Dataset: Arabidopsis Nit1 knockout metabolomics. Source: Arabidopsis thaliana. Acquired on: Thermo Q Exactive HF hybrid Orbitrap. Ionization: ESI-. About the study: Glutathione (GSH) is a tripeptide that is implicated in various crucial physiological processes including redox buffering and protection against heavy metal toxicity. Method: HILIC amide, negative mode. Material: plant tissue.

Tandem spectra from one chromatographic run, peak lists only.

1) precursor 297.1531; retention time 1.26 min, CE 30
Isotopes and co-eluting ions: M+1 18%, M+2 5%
strong (>30%): 297.153
weak (<5%): 183.011

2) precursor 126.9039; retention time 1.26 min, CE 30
strong (>30%): 126.904
weak (<5%): 126.876 126.926

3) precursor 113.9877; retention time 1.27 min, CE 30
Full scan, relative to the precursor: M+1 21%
strong (>30%): 68.994 69.998
medium (5-30%): 113.988

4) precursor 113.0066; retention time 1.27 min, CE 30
strong (>30%): 68.994

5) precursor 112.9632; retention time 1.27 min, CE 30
strong (>30%): 68.994

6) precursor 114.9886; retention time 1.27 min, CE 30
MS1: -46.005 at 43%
strong (>30%): 68.994
medium (5-30%): 71.049 114.989

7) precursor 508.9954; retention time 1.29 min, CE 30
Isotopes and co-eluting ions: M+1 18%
strong (>30%): 126.904

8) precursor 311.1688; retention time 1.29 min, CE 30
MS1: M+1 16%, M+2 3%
strong (>30%): 311.169
weak (<5%): 183.012 184.019 217.178 265.162

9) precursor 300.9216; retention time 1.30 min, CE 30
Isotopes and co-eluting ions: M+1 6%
strong (>30%): 126.904

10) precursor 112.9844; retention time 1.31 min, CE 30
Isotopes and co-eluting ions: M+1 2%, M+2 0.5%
strong (>30%): 68.994
weak (<5%): 112.985

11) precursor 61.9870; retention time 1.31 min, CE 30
strong (>30%): 61.987

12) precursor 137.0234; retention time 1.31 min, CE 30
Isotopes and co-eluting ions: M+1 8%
strong (>30%): 93.033 137.023

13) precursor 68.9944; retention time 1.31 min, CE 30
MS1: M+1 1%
strong (>30%): 68.994

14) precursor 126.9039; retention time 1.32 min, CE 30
strong (>30%): 126.904
weak (<5%): 79.956 80.964

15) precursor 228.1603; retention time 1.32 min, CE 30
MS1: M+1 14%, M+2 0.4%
strong (>30%): 228.160
medium (5-30%): 167.143 211.134
weak (<5%): 184.170 210.150

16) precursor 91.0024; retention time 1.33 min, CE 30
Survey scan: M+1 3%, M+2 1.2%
strong (>30%): 57.182 57.875

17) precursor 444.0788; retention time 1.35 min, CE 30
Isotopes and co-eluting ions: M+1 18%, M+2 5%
strong (>30%): 61.987

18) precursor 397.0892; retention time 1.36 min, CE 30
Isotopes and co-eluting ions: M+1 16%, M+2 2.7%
strong (>30%): 61.987

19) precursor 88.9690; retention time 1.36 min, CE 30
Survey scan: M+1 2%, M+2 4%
strong (>30%): 60.974 88.969

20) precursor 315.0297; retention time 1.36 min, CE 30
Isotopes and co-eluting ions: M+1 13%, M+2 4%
strong (>30%): 96.959 112.984 315.030
medium (5-30%): 68.994 79.956 95.951 113.988
weak (<5%): 72.992

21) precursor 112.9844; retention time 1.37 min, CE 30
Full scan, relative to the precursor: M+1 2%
strong (>30%): 68.994
weak (<5%): 112.985

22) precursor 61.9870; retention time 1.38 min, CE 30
strong (>30%): 61.987

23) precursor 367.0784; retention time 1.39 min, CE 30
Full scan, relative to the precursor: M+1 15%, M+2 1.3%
strong (>30%): 61.987

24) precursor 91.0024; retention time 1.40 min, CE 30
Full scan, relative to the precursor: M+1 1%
strong (>30%): 54.265 59.332 60.279 64.159 72.234 74.803

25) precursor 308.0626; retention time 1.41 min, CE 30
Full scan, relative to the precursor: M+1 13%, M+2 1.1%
strong (>30%): 61.987

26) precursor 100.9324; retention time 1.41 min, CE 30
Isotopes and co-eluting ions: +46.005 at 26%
strong (>30%): 100.932
medium (5-30%): 59.013 72.992 73.028

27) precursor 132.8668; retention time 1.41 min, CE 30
strong (>30%): 132.867
weak (<5%): 71.012 115.002

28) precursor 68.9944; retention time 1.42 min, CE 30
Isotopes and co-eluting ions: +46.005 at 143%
strong (>30%): 68.994
weak (<5%): 52.152 53.027

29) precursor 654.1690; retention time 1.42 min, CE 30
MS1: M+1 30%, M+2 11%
strong (>30%): 61.987
medium (5-30%): 223.061
weak (<5%): 205.051

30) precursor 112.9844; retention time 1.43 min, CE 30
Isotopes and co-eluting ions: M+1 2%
strong (>30%): 68.994
weak (<5%): 112.985

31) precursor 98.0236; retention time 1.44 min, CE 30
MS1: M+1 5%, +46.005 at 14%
strong (>30%): 98.024
weak (<5%): 54.616 57.163 59.261 60.163 61.521

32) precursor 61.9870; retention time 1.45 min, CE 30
strong (>30%): 61.987

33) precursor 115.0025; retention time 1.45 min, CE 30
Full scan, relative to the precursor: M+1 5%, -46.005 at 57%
strong (>30%): 71.013 115.003
medium (5-30%): 59.012 87.008

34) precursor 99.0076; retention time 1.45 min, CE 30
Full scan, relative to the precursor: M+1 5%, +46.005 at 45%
strong (>30%): 71.013 99.008
weak (<5%): 65.042

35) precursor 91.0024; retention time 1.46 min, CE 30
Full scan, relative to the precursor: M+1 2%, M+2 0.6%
strong (>30%): 52.365 52.483 75.258 78.344 88.786

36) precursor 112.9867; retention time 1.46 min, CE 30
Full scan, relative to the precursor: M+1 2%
strong (>30%): 68.994
medium (5-30%): 112.985
weak (<5%): 85.028

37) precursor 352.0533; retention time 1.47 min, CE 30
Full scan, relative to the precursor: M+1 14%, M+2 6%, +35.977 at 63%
strong (>30%): 206.031
medium (5-30%): 72.974 142.032 208.047
weak (<5%): 175.025 234.026

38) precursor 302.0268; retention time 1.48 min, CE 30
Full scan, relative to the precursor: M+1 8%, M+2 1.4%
strong (>30%): 61.987
weak (<5%): 239.031

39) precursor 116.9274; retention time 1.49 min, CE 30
strong (>30%): 116.927
medium (5-30%): 59.013 99.925
weak (<5%): 73.028

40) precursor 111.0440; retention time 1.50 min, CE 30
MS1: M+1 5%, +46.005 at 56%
strong (>30%): 55.018 83.013 111.044

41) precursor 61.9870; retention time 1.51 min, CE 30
strong (>30%): 61.987

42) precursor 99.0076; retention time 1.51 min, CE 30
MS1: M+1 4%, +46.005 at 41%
strong (>30%): 71.013
medium (5-30%): 59.017 75.018 96.947 99.007

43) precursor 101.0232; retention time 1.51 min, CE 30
strong (>30%): 57.033 59.013 73.028 101.023

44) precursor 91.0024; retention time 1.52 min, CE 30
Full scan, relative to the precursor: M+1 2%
strong (>30%): 57.402 65.409 66.837 67.282

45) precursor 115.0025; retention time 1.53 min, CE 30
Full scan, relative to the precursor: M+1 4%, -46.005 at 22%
strong (>30%): 71.013
medium (5-30%): 115.003

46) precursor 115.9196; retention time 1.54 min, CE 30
strong (>30%): 115.919
medium (5-30%): 64.933 72.016

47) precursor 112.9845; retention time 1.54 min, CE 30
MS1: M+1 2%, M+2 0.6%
strong (>30%): 68.994
medium (5-30%): 85.028 112.985

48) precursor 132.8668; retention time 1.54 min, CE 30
strong (>30%): 132.867
weak (<5%): 71.013 115.003

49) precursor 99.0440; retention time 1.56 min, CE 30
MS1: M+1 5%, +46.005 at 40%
strong (>30%): 71.013

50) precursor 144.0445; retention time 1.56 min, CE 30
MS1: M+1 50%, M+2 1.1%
strong (>30%): 144.045
weak (<5%): 67.910

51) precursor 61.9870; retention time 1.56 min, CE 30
strong (>30%): 61.987

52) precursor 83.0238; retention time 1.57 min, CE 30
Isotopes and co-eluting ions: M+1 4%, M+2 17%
strong (>30%): 83.024
medium (5-30%): 66.958
weak (<5%): 51.017 68.000

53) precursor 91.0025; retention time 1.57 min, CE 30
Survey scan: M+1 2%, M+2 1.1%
strong (>30%): 77.654

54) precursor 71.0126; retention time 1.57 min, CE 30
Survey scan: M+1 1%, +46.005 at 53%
strong (>30%): 71.013
medium (5-30%): 53.002
weak (<5%): 56.526

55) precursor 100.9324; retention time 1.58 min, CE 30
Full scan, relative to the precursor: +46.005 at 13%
strong (>30%): 100.932
medium (5-30%): 73.028
weak (<5%): 59.012 76.107

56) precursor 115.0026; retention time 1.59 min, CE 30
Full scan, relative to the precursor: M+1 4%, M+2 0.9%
strong (>30%): 71.013
medium (5-30%): 115.003

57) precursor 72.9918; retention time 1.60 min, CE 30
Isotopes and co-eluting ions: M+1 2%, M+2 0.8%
strong (>30%): 72.992
weak (<5%): 57.849 63.253 63.879 64.282 64.626

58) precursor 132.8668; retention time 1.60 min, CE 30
strong (>30%): 132.867
weak (<5%): 71.013 88.866 115.002

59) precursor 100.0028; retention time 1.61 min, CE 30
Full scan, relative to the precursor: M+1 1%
strong (>30%): 72.992

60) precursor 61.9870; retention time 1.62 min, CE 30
strong (>30%): 61.987

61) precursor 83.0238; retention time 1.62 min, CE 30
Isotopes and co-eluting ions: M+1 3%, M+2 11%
strong (>30%): 83.024
medium (5-30%): 66.958
weak (<5%): 56.000

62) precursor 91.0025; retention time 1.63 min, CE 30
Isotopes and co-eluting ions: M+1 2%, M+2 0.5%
strong (>30%): 84.299

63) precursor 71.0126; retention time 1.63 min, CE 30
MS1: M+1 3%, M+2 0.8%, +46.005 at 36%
strong (>30%): 71.013
weak (<5%): 53.002 62.885
